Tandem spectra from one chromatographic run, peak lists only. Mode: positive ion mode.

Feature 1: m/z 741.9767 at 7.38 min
311.2944	100
312.2975	27
133.0858	8
313.3000	7
393.2052	7
437.2375	7
283.1719	6
109.1008	6
305.1572	6
331.1741	6

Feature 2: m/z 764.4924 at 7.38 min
311.2933	100
312.2969	28
133.0854	8
761.4808	8
177.1136	7
313.2984	6
349.1910	5
760.4833	5
111.0455	5
287.1455	5

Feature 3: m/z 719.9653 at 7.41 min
311.2938	100
312.2971	21
437.2392	10
284.2670	7
133.0872	7
718.4550	7
717.4620	7
393.2068	6
717.4048	6
417.2253	6

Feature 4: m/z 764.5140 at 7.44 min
764.5178	100
311.2949	63
283.2665	14
184.0773	13
747.5193	12
123.1161	11
312.2988	11
363.1738	10
285.2665	10
504.3191	10

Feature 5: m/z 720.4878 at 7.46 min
311.2919	100
720.4938	78
717.4514	25
147.0856	23
203.1818	23
718.4861	23
209.1168	18
577.3403	17
327.2041	17
189.1109	16

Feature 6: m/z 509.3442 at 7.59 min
509.3424	100
507.3377	8
195.0591	8
506.3461	8
197.0751	7
319.2229	5
163.0773	5
349.2363	5
201.1687	5
189.1691	5

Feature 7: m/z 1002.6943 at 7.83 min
311.2954	100
312.2982	25
1002.6908	11
155.0693	9
177.1114	5
985.6599	4
133.0869	4
313.2999	4
986.6635	3
99.0447	3

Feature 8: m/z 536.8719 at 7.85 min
311.2956	100
312.2999	24
89.0594	9
535.3615	8
313.3009	7
133.0855	7
137.0995	5
534.3813	5
377.2087	4
123.1164	4

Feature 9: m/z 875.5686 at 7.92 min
311.2946	100
312.2970	25
133.0864	5
875.5699	4
177.1122	4
857.6200	3
313.3040	3
89.0598	2

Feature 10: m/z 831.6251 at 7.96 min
311.2950	100
312.2990	24
133.0862	6
177.1111	4
313.2986	3
89.0600	2
831.6193	2

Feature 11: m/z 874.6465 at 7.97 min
311.2961	100
312.2990	30
133.0877	17
227.1991	12
437.3323	11
872.5684	11
262.2508	10
147.0480	10
313.3004	9
505.3513	9

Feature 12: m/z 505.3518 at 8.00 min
505.3502	100
468.3774	3
223.1291	2
249.1070	2
247.0091	2
215.1074	2
377.2146	2
327.2828	2
379.3215	2
99.0541	2

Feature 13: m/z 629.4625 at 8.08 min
175.0968	100
213.1122	57
373.2225	54
227.1296	47
355.2149	43
125.0960	35
313.2717	33
285.0051	32
189.1108	30
469.3558	30

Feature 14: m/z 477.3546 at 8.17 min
477.3554	100
177.0929	14
109.0995	12
365.1942	11
475.3282	10
475.4124	9
363.3148	9
149.0595	8
105.0647	8
338.1373	7

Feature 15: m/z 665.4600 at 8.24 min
495.2648	100
551.3272	52
665.4592	45
439.2006	42
663.4516	40
184.0752	38
496.2708	27
607.3892	21
552.3318	21
608.3921	15

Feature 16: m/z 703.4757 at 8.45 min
703.4727	100
249.1093	62
701.4840	34
227.1265	27
447.2343	23
383.2018	20
313.2712	17
189.1139	15
401.2228	13
135.1160	13

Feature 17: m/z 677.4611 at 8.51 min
677.4612	100
675.4766	70
674.4627	43
239.0918	30
227.1243	27
505.3532	26
227.2031	21
607.3867	19
418.2246	19
421.2336	17

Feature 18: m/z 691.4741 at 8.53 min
691.4737	100
689.4606	33
209.1149	20
211.0927	15
505.3444	12
227.1318	12
435.2349	10
503.3696	10
504.3687	8
433.2183	8

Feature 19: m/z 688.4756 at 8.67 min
688.4734	100
686.4510	21
227.1297	17
167.1049	14
685.4654	14
401.2353	12
628.4468	12
686.4902	11
411.3625	11
417.2192	11

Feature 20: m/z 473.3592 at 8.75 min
473.3589	100
191.1049	25
471.3306	20
253.0508	6
361.1839	6
195.0641	5
205.0510	5
147.0166	5
97.0967	5
135.0756	5

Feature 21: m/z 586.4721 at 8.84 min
586.4730	100
317.1733	54
331.2206	33
302.1789	31
305.1762	27
301.1425	25
93.0683	23
529.4602	19
221.0797	18
139.0790	17

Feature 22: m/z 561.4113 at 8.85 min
561.4123	100
559.5166	10
559.3970	7
305.1689	6
279.1522	5
275.1237	5
303.1913	4
137.0945	3
249.1071	3
277.1404	3

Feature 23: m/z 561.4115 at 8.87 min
561.4111	100
559.3903	10
559.5143	8
249.1089	7
275.1241	7
277.1368	6
279.1565	5
151.1087	4
111.0792	3
101.0718	3

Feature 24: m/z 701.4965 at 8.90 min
701.4973	100
417.2250	99
699.4782	49
418.2290	30
415.2089	22
317.1708	20
261.1427	20
345.2055	16
399.2120	14
643.5290	14

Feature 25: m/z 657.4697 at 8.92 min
401.2291	100
657.4696	50
402.2335	36
403.2375	10
411.3637	8
399.2137	7
345.2372	7
655.4749	6
315.1587	4
95.0835	4

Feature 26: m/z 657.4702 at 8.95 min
401.2306	100
657.4692	39
411.3610	25
402.2342	24
412.3671	10
655.4539	7
403.2400	6
399.2158	4
373.2005	3
167.1091	3

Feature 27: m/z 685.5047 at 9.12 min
401.2296	100
685.5019	62
403.2447	36
683.4871	36
402.2320	34
429.2581	21
404.2469	16
299.0613	16
399.2132	16
431.2735	14

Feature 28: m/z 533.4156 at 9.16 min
533.4157	100
531.3964	6
282.2817	5
531.3378	4
284.8529	3
251.1976	3
420.3109	3
79.0611	3
467.4532	3
183.1281	3

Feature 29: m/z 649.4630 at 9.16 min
649.4624	100
646.4673	78
647.4737	71
334.1716	24
213.0731	23
333.1622	19
211.0948	16
535.3165	16
393.2240	15
125.0985	15

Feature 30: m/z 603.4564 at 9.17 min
319.1868	100
603.4536	43
320.1898	32
345.2029	23
601.4445	15
444.3550	14
317.1685	11
141.0886	10
348.2221	9
151.1096	8

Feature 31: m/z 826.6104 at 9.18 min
255.2299	100
227.1993	83
228.2009	22
334.1620	21
352.1714	18
571.3499	13
824.6370	12
823.6343	12
283.2630	11
569.3434	11

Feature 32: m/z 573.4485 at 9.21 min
411.3621	100
261.1460	50
412.3651	31
573.4464	23
262.1488	9
413.3715	6
275.1609	3
411.4403	2
145.1001	2
393.3460	2

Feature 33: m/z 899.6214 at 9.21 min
899.6127	100
87.0437	94
897.6756	88
897.6118	65
203.1262	62
200.1204	52
417.2488	48
175.1327	43
283.2622	42
117.0924	40

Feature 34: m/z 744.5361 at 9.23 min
309.2782	100
744.5373	100
251.0895	46
741.5316	46
485.2867	35
742.5292	35
310.2816	22
486.2855	18
401.2264	18
269.1021	15

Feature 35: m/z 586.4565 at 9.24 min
209.1188	100
167.1070	93
301.1771	76
586.4535	48
275.1257	46
303.1929	43
329.2113	39
99.0455	35
109.1006	35
290.1798	31

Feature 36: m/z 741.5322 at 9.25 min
741.5377	100
485.2891	70
401.2314	58
308.1497	45
486.2925	27
402.2325	22
739.5533	21
290.1405	20
262.1427	15
487.2930	15

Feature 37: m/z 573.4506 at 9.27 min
261.1460	100
573.4516	54
262.1499	20
289.1757	19
275.1618	16
317.2097	10
290.1819	6
281.2520	5
571.4417	5
276.1615	5

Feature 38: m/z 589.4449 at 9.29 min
589.4452	100
305.1732	6
587.4294	6
303.1981	5
277.1494	4
249.1067	4
333.2008	3
395.3679	3
304.1953	3
175.0942	3

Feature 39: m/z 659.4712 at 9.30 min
345.2412	100
225.0783	63
657.4793	53
657.5170	51
249.1113	28
656.5068	28
546.3725	24
319.1838	22
346.2446	21
403.2429	21

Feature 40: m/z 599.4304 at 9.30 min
315.1592	100
599.4273	71
317.1728	63
316.1635	32
345.2005	31
319.1900	23
347.2208	17
318.1747	14
345.2421	13
411.3605	11

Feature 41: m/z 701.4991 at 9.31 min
309.2794	100
701.4962	45
417.2257	35
310.2832	30
699.5191	25
391.2497	16
361.2345	14
403.2430	13
401.2264	12
443.2811	11

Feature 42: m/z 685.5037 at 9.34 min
401.2327	100
685.5038	50
402.2349	21
682.5645	20
683.4916	16
683.5696	13
317.1763	12
399.2141	10
359.0280	7
355.0706	6

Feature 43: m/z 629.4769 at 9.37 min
317.1736	100
629.4752	22
318.1758	17
315.1596	9
627.4608	7
319.1817	6
345.2056	5
283.2654	4
347.2228	4
373.2397	4

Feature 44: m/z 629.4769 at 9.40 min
317.1735	100
629.4756	22
318.1766	20
283.2636	7
345.2043	5
626.5074	4
315.1577	3
313.2777	3
627.4771	3
347.2216	3

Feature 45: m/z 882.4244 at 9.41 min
133.0869	100
147.0468	99
251.1335	69
163.0810	61
207.1051	55
177.1128	54
87.0429	45
145.0676	43
89.0609	40
879.6656	40

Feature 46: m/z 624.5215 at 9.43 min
195.1016	100
167.1083	56
151.1116	36
622.0335	28
139.0740	26
277.1822	23
317.1748	21
125.0951	20
153.0930	19
196.1040	19

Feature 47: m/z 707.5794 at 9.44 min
707.5789	100
227.2021	35
255.2331	29
705.5353	13
309.2788	7
704.5254	7
283.2647	7
269.2503	6
411.3657	6
310.2819	6

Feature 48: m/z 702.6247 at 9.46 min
309.2798	100
310.2806	20
361.2402	16
699.5278	6
362.2379	6
361.1963	6
417.2276	5
700.5200	5
700.5595	5
389.2370	4

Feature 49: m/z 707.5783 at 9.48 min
707.5818	100
705.5319	16
283.2635	12
704.5168	12
227.2025	11
151.1086	9
310.2854	9
101.0728	9
311.2831	8
181.0815	5

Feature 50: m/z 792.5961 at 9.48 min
792.5956	100
207.1031	28
119.0515	27
789.5832	23
163.0794	21
309.2798	21
310.2843	20
147.0467	15
189.0966	15
790.5780	14

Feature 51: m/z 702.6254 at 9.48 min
309.2798	100
310.2827	20
361.2359	18
700.5116	8
362.2433	6
418.2299	5
699.5129	5
303.1931	5
587.4641	4
311.2922	4

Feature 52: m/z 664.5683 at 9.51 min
227.2025	100
255.2322	67
664.5609	47
283.2658	37
256.2336	11
293.1728	10
269.2468	9
661.4965	8
125.0600	8
284.2689	8

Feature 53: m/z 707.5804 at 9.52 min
707.5812	100
401.2311	13
705.5400	12
233.1509	10
311.2870	9
704.5169	9
309.2797	8
128.0800	8
241.1512	7
310.2827	7

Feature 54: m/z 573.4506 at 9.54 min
233.1160	100
291.1917	69
573.4493	66
263.1635	34
227.1999	22
292.1950	21
261.1496	11
234.1191	10
571.4373	9
251.1333	8

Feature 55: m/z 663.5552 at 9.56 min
663.5562	100
661.5032	30
660.5450	8
404.2474	8
175.1322	8
87.0446	7
641.4315	7
389.2550	7
119.0844	6
167.1073	6

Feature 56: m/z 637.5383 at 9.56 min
637.5391	100
267.1601	8
329.2394	8
635.4909	7
167.0970	7
151.1124	7
181.0883	6
227.2018	6
183.0710	5
183.0993	5

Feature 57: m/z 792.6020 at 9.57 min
792.5979	100
789.5777	34
790.5891	32
217.1633	17
233.1716	16
506.3466	16
253.1615	15
481.3556	14
179.1039	14
149.0956	14

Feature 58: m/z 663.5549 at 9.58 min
663.5551	100
661.5015	19
309.2802	11
175.1323	8
495.2827	6
321.1734	6
249.1494	6
179.1092	5
475.2896	5
233.1747	5

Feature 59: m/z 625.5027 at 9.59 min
625.5026	100
471.3787	35
135.1227	13
99.0475	13
623.4756	12
315.1587	11
175.1100	11
622.0283	10
289.9323	10
123.0801	10

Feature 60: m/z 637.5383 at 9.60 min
637.5406	100
635.4753	21
195.1021	16
167.1095	15
170.0895	13
169.0892	12
151.1118	12
329.2443	12
259.1743	10
307.1923	10

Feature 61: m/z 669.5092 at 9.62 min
385.2380	100
669.5103	32
345.2425	29
386.2379	24
387.2145	19
667.7850	16
385.1909	16
361.2417	15
667.1008	15
153.0910	13

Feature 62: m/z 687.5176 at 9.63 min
685.5076	100
401.2314	85
687.5204	71
403.2467	54
402.2376	29
361.2308	28
685.4434	23
377.2317	19
345.2031	19
151.1170	15

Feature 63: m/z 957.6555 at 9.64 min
283.2655	100
955.7085	17
284.2672	15
87.0445	8
255.2349	7
403.2624	6
499.3607	5
953.6917	5
954.6840	5
133.0894	5

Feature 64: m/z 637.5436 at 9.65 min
637.5414	100
195.1037	20
283.2631	19
635.5223	15
635.4675	14
167.1081	13
155.1104	13
153.0894	11
181.0878	11
301.1833	11

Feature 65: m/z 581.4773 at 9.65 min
581.4800	100
256.2376	4
578.5074	4
578.6664	3
255.2396	3
579.5032	3
175.1135	3
239.1244	3
300.1681	3
109.1015	2

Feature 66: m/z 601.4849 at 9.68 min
261.1491	100
601.4827	30
262.1531	23
309.2821	18
263.1659	10
347.2357	9
344.2317	8
289.1864	8
599.4777	8
599.5411	7

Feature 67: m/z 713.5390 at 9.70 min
401.2339	100
713.5458	56
429.2682	33
402.2400	28
403.2501	23
431.2852	22
711.5235	17
399.2175	13
209.1176	12
457.2937	12

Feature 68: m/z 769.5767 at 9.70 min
769.5740	100
485.2931	80
767.5574	31
486.2965	26
515.4073	13
107.0863	12
297.1476	12
343.2287	12
347.2285	12
375.2232	12

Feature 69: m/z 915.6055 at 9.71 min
283.2664	100
915.6077	90
913.6804	32
284.2715	26
912.6747	17
571.4737	13
435.2806	11
449.2867	11
349.1848	10
763.5186	10

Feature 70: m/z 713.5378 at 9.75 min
401.2341	100
713.5413	43
402.2365	28
403.2440	10
710.5744	9
711.5368	8
399.2187	7
429.2697	7
375.2200	6
309.2777	5

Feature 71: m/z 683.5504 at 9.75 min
683.5469	100
233.1806	26
117.0903	21
431.2812	19
681.5421	18
403.2469	17
681.5610	16
496.2669	12
345.2113	11
429.2614	11

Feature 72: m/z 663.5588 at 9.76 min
663.5576	100
661.5103	20
167.1115	9
321.1722	8
169.1082	7
361.2356	7
362.2408	6
237.1073	5
631.4594	5
590.0855	5

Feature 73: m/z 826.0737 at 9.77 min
283.2654	100
255.2332	43
284.2719	27
368.4337	11
285.2713	10
311.2950	10
503.3098	10
151.1162	9
269.2471	9
133.0853	8

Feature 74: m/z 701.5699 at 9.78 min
361.2386	100
309.2803	59
701.5637	36
362.2415	24
310.2871	19
699.5337	19
698.5585	17
631.4783	17
281.2463	13
363.2459	13

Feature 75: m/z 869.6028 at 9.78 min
283.2651	100
867.6317	46
284.2665	31
133.1021	13
177.1131	13
261.1359	12
529.3705	12
585.3837	12
614.4179	12
211.0966	12

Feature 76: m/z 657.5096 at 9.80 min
317.1739	100
657.5092	27
309.2803	26
318.1773	22
361.2338	18
655.5366	9
193.1211	7
373.2346	6
343.2253	6
345.2066	6

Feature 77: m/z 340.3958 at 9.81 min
340.3960	100
109.1042	7
338.2451	6
181.0830	6
209.0797	6
123.0815	5
91.0542	5

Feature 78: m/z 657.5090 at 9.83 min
317.1721	100
657.5117	21
361.2343	18
309.2799	14
318.1764	10
319.1835	6
343.1916	5
655.5320	4
348.2242	4
347.2178	4

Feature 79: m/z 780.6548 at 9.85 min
283.2629	100
255.2316	47
284.2667	20
256.2350	14
269.2479	13
780.6539	7
777.5823	7
778.5964	6
469.2968	6
239.2401	6

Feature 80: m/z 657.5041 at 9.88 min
317.1722	100
318.1740	16
309.2784	15
657.5055	14
281.2451	10
655.5198	10
345.2359	6
654.5383	6
315.1524	5
345.2030	5

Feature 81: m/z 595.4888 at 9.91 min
595.4883	100
593.5111	24
593.3901	4
101.0676	3
337.1959	3
279.1213	3
177.1111	3
263.9586	3
303.9545	3
139.0752	3

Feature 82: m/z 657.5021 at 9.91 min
317.1719	100
657.5018	35
655.5275	15
318.1745	15
655.4936	13
315.1564	12
343.2167	10
654.5397	9
345.2032	8
320.1870	8

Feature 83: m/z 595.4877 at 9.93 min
595.4877	100
593.5091	34
349.1926	11
262.2505	10
423.1981	10
184.9678	9
124.0848	9
320.9978	8
104.9970	8
99.0794	8

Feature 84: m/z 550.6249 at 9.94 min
550.6266	100
263.0921	10
233.0423	9
252.0283	9
506.3162	9
298.3454	9
207.0546	9
391.1849	9
175.1457	8
181.0776	8

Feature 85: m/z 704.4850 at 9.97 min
226.9516	100
158.9634	25
90.9767	13
430.9075	12
227.9555	8
296.8699	8
159.9660	7
228.9564	7
216.9191	6
487.7988	6

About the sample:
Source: Homo sapiens
Acquired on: maXis
Material: hand skin swab
Side: Right
Method: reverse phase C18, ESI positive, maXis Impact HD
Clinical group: transplant recipients, chronic illness
Extract: methanol 100%
Treatment: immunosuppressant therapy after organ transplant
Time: lab visit
Title: ImmunosuppressantStudy Skin mzXML PUBLIC
